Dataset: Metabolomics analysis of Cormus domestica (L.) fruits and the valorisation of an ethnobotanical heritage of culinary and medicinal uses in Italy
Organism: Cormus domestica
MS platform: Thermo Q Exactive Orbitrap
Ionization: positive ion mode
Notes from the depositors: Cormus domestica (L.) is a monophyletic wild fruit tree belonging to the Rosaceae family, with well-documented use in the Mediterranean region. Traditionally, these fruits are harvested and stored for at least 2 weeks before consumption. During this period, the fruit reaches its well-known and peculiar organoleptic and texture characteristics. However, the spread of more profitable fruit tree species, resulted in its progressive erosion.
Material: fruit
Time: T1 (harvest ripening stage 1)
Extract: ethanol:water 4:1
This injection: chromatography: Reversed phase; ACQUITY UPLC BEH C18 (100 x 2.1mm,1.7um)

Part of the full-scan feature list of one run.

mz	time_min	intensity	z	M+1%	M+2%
327.141	6.53	1.9e6	1	17	-
141.958	6.53	2.4e6	-	-	-
139.054	6.53	1.1e6	-	-	-
351.177	6.53	9.8e5	-	-	-
127.979	6.54	1.3e6	-	-	-
140.068	6.54	1.0e6	-	-	-
293.172	6.54	1.0e6	-	-	-
129.052	6.55	4.5e6	-	-	-
401.214	6.56	1.1e6	-	-	-
115.039	6.56	1.1e6	-	-	-
159.080	6.56	3.3e6	1	11	-
309.131	6.56	1.0e6	-	-	-
302.196	6.57	9.9e5	-	-	-
241.203	6.57	1.4e6	2	36	-
318.191	6.57	1.3e6	-	-	-
267.120	6.57	1.0e6	-	-	-
309.167	6.57	1.0e6	-	-	-
323.146	6.58	7.3e6	1	17	-
295.151	6.58	5.2e6	1	14	-
307.151	6.58	2.7e6	1	19	-
241.068	6.58	1.8e6	-	-	-
381.188	6.58	1.6e6	1	19	-
90.977	6.58	1.5e6	-	-	-
247.063	6.59	6.0e6	1	9	24
576.409	6.59	2.8e6	1	35	-
213.146	6.59	2.3e6	-	-	-
355.172	6.59	1.2e6	-	-	-
255.057	6.59	1.0e7	1	8	60
263.116	6.59	8.6e6	1	10	-
259.052	6.59	3.9e6	1	9	-
239.176	6.59	3.4e6	2	27	-
254.057	6.59	3.2e6	-	-	-
401.187	6.59	2.5e6	1	19	49
247.139	6.59	2.5e6	1	12	12
393.193	6.59	2.5e6	1	22	40
215.113	6.59	1.9e6	-	-	-
278.081	6.59	1.5e6	-	-	-
83.085	6.59	1.3e6	-	-	-
346.180	6.59	1.2e6	-	-	-
315.251	6.59	1.1e6	-	-	-
256.055	6.59	1.1e6	-	-	-
361.243	6.60	2.7e6	1	24	-
147.138	6.60	2.0e6	-	-	-
293.269	6.60	1.6e6	-	-	-
249.101	6.60	3.0e6	1	12	-
449.768	6.61	2.0e6	-	-	-
426.771	6.61	1.5e6	2	27	-
452.776	6.61	2.2e6	2	47	-
387.796	6.61	2.0e6	-	-	-
811.569	6.61	1.9e6	1	74	-
423.257	6.61	1.5e6	-	-	-
809.622	6.62	4.3e6	1	52	-
90.506	6.62	3.2e6	-	-	-
90.508	6.62	3.0e6	-	-	-
88.063	6.62	2.5e6	-	-	-
88.065	6.62	2.5e6	-	-	-
830.550	6.62	2.3e6	1	43	17
90.619	6.62	1.5e6	-	-	-
439.269	6.62	1.3e6	2	66	-
90.617	6.62	1.3e6	-	-	-
430.322	6.62	1.2e6	-	-	-
88.177	6.62	1.2e6	-	-	-
360.288	6.62	1.1e6	-	-	-
88.175	6.62	1.0e6	-	-	-
428.756	6.62	6.4e6	2	68	-
424.761	6.62	5.5e6	2	47	-
429.756	6.62	4.5e6	2	48	-
99.199	6.62	2.9e6	-	-	-
427.258	6.62	2.3e6	-	-	-
135.117	6.62	1.8e6	-	-	-
431.783	6.62	1.4e6	2	46	-
99.324	6.62	1.1e6	-	-	-
450.271	6.62	1.1e6	-	-	-
143.034	6.62	1.0e6	-	-	-
419.329	6.63	1.7e6	2	54	-
812.071	6.63	1.6e6	2	89	-
419.190	6.63	1.4e6	-	-	-
114.091	6.63	1.0e6	-	-	-
417.281	6.63	1.0e6	-	-	-
436.217	6.63	8.5e6	1	26	5
397.325	6.64	1.4e6	-	-	-
575.433	6.64	4.2e6	2	70	-
143.034	6.64	1.1e6	-	-	-
837.653	6.65	1.5e6	1	63	-
209.153	6.65	3.5e6	1	14	-
353.145	6.65	2.4e6	1	23	-
191.143	6.65	1.6e6	-	-	-
383.957	6.65	1.4e6	3	87	-
299.110	6.66	3.1e6	1	13	-
231.135	6.66	1.7e6	-	-	-
340.259	6.66	1.1e6	3	57	-
509.885	6.67	4.1e6	2	60	-
520.876	6.67	3.3e6	2	55	-
301.163	6.67	2.5e6	1	15	-
355.172	6.67	1.4e6	-	-	-
115.039	6.67	1.1e6	-	-	-
165.091	6.67	1.0e6	-	-	-
197.114	6.68	1.1e6	-	-	-
167.143	6.69	2.3e6	1	14	-
185.153	6.69	2.3e6	1	14	-
213.148	6.69	1.4e6	-	-	-
207.135	6.69	5.5e6	1	13	-
253.141	6.69	3.7e6	1	14	-
269.136	6.69	2.0e6	1	14	-
263.125	6.69	1.3e6	-	-	-
327.178	6.69	1.1e6	-	-	-
211.094	6.69	1.0e6	-	-	-
237.109	6.70	1.4e6	-	-	-
321.167	6.70	9.6e5	-	-	-
293.136	6.72	3.8e6	1	14	-
97.028	6.72	2.2e6	-	-	-
367.172	6.72	1.2e6	-	-	-
339.141	6.73	1.7e6	1	15	-
162.991	6.73	1.5e6	-	-	-
397.183	6.73	9.7e5	-	-	-
373.147	6.74	1.0e7	1	17	3
368.191	6.74	6.3e6	1	12	-
231.050	6.74	3.2e6	1	11	-
323.146	6.74	3.1e6	1	15	-
173.985	6.74	3.0e6	-	-	-
331.209	6.74	2.1e6	1	14	-
325.162	6.74	1.5e6	-	-	-
381.188	6.74	1.7e6	1	21	-
327.141	6.76	6.2e6	1	15	-
279.156	6.76	2.6e6	1	16	-
351.177	6.76	1.1e6	-	-	-
143.034	6.76	9.9e5	-	-	-
365.193	6.77	9.8e5	-	-	-
129.052	6.78	4.2e6	-	-	-
311.146	6.78	2.6e6	1	16	-
173.985	6.78	3.1e6	-	-	-
631.975	6.78	1.4e6	2	78	-
337.162	6.78	1.2e6	-	-	-
642.965	6.78	1.0e6	2	78	-
385.183	6.78	9.6e5	-	-	-
421.652	6.79	1.0e6	3	83	-
167.143	6.79	3.5e6	1	13	-
185.153	6.79	3.1e6	1	12	-
115.039	6.80	1.0e6	-	-	-
173.078	6.80	1.0e6	-	-	-
577.418	6.81	2.3e6	2	61	-
239.161	6.81	2.5e6	1	12	-
566.427	6.81	2.1e6	2	86	-
277.141	6.82	4.2e6	1	15	-
155.106	6.82	3.3e6	1	10	-
367.136	6.82	3.0e6	1	17	-
453.209	6.82	2.5e6	1	27	-
377.954	6.82	1.3e6	3	65	-
195.099	6.82	3.3e6	1	10	-
158.154	6.82	2.5e6	1	11	-
137.096	6.82	1.5e6	-	-	-
115.039	6.82	9.8e5	-	-	-
295.151	6.83	6.6e6	1	14	-
255.159	6.83	1.3e6	-	-	-
320.258	6.84	1.5e6	-	-	-
236.167	6.84	1.1e6	-	-	-
689.493	6.84	1.0e6	1	40	-
334.259	6.84	1.6e6	2	42	-
173.985	6.85	2.9e6	-	-	-
922.706	6.85	1.5e6	1	56	-
113.335	6.85	1.3e6	-	-	-
483.799	6.85	1.2e6	-	-	-
74.060	6.85	1.1e6	-	-	-
950.736	6.85	1.0e6	1	63	-
484.300	6.86	6.5e6	2	58	-
480.303	6.86	5.6e6	2	51	-
485.299	6.86	4.0e6	2	58	-
481.303	6.86	3.2e6	2	45	-
486.298	6.86	2.7e6	2	55	-
509.319	6.86	2.4e6	2	64	-
332.258	6.86	2.0e6	1	21	-
506.311	6.86	1.8e6	2	58	-
103.070	6.86	1.3e6	-	-	-
479.801	6.86	1.1e6	-	-	-
483.312	6.86	1.0e6	2	48	-
475.871	6.87	1.5e6	1	20	-
241.143	6.87	9.6e5	-	-	-
486.863	6.88	1.6e6	-	-	-
143.034	6.88	1.0e6	-	-	-
162.991	6.88	1.4e6	-	-	-
169.122	6.88	9.7e5	-	-	-
327.141	6.89	2.4e6	1	16	-
315.178	6.89	1.2e6	-	-	-
221.114	6.90	1.1e6	-	-	-
115.039	6.90	1.0e6	-	-	-
153.127	6.91	2.1e6	1	11	-
193.119	6.91	2.1e6	-	-	-
223.169	6.92	1.2e6	-	-	-
263.161	6.93	1.8e6	1	19	-
430.303	6.94	1.1e6	3	89	-
140.068	6.94	9.5e5	-	-	-
622.969	6.94	1.1e6	2	72	-
422.976	6.94	1.1e6	3	75	-
225.109	6.95	4.3e6	1	10	-
239.161	6.95	1.5e6	1	15	-
415.648	6.95	1.5e6	3	61	-
171.138	6.95	1.2e6	-	-	-
157.122	6.95	1.2e6	-	-	-
181.122	6.96	2.3e6	1	12	-
203.104	6.96	1.2e6	-	-	-
